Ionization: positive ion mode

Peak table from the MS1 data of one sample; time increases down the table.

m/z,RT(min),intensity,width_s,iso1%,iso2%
325.119,1.02,1.4e1,3,-,-
219.098,1.03,9.0e0,4,-,-
216.979,1.04,1.0e1,2,-,-
229.982,1.06,1.6e1,7,-,-
157.019,1.07,2.9e1,6,-,-
130.974,1.07,1.6e1,5,-,-
231.974,1.07,2.1e1,4,-,-
333.964,1.07,1.6e1,5,-,-
129.023,1.07,1.2e1,13,-,-
185.013,1.08,3.1e1,9,-,-
128.957,1.08,1.6e1,3,-,-
189.043,1.09,2.5e1,13,-,-
148.060,1.10,3.5e1,6,-,-
321.969,1.10,3.4e1,5,-,-
205.956,1.10,3.1e1,9,-,-
543.134,1.10,2.9e1,6,-,-
206.965,1.10,1.1e1,3,-,-
337.097,1.12,9.2e0,6,-,-
177.956,1.12,1.1e1,3,-,-
363.003,1.13,3.0e1,6,-,-
143.960,1.13,1.1e1,3,-,-
139.039,1.14,2.3e1,5,-,-
113.968,1.14,2.2e1,3,-,-
130.053,1.16,2.8e1,9,-,-
128.954,1.17,1.8e1,5,-,-
277.118,1.17,1.2e1,5,-,-
276.124,1.18,3.5e1,7,-,-
202.956,1.21,8.4e0,8,-,-
259.970,1.22,1.6e1,4,-,-
130.969,1.24,2.6e1,8,-,-
396.042,1.25,1.9e1,4,-,-
114.972,1.25,1.3e1,8,-,-
174.078,1.25,1.2e1,3,-,-
152.062,1.26,3.3e1,4,-,-
136.067,1.26,1.2e1,4,-,-
101.025,1.28,1.2e1,5,-,-
157.018,1.29,2.2e1,8,-,-
136.064,1.30,4.8e1,4,-,-
261.060,1.30,2.2e1,4,-,-
364.070,1.31,4.6e1,2,-,-
161.096,1.31,3.5e1,3,-,-
350.078,1.31,1.9e1,3,-,-
259.968,1.31,1.4e1,5,-,-
189.047,1.31,1.3e1,6,-,-
202.955,1.32,9.1e0,3,-,-
124.043,1.33,2.2e1,3,-,-
158.967,1.34,4.1e1,14,-,-
150.056,1.34,1.6e1,3,-,-
130.970,1.36,2.8e1,8,-,-
125.025,1.36,1.6e1,3,-,-
145.933,1.36,9.1e0,8,-,-
381.077,1.37,2.9e1,4,-,-
128.954,1.37,2.7e1,7,-,-
244.990,1.39,1.3e1,5,-,-
186.957,1.40,9.1e0,8,-,-
273.954,1.40,8.8e0,6,-,-
277.034,1.41,2.7e1,12,-,-
304.969,1.42,1.1e1,3,-,-
308.092,1.43,1.7e1,6,-,-
104.055,1.44,2.6e1,4,-,-
283.964,1.44,1.9e1,2,-,-
260.980,1.44,9.1e0,3,-,-
111.023,1.45,8.6e0,3,-,-
320.142,1.46,1.2e1,4,-,-
227.022,1.48,4.8e1,5,-,-
141.021,1.48,4.4e1,3,-,-
247.134,1.48,3.1e1,4,-,-
187.110,1.49,2.1e1,4,-,-
244.998,1.49,1.4e1,4,-,-
347.963,1.49,9.1e0,4,-,-
157.017,1.50,5.3e1,6,-,-
147.031,1.50,3.8e1,3,-,-
230.997,1.50,3.7e1,3,-,-
348.075,1.50,3.4e1,6,-,-
189.125,1.50,2.6e1,5,-,-
263.957,1.50,2.5e1,3,-,-
683.912,1.50,2.2e1,2,-,-
148.063,1.50,1.5e1,3,-,-
104.108,1.50,1.5e1,4,-,-
201.960,1.51,3.4e1,4,-,-
544.143,1.51,1.5e1,6,-,-
175.119,1.51,1.3e1,4,-,-
287.976,1.51,1.9e1,4,-,-
346.129,1.51,1.7e1,5,-,-
166.079,1.54,1.5e1,3,-,-
113.966,1.55,3.2e1,30,-,-
130.970,1.55,3.2e1,10,-,-
117.936,1.56,1.1e1,3,-,-
256.133,1.56,1.4e1,4,-,-
203.055,1.56,1.1e1,5,-,-
130.053,1.58,2.8e1,4,-,-
139.010,1.59,2.1e1,4,-,-
170.088,1.60,1.9e1,5,-,-
337.096,1.60,1.0e1,3,-,-
112.963,1.60,8.7e0,9,-,-
158.967,1.62,4.4e1,7,-,-
114.974,1.62,1.3e1,8,-,-
381.086,1.63,1.0e1,4,-,-
121.071,1.64,1.0e1,3,-,-
182.086,1.66,2.2e1,5,-,-
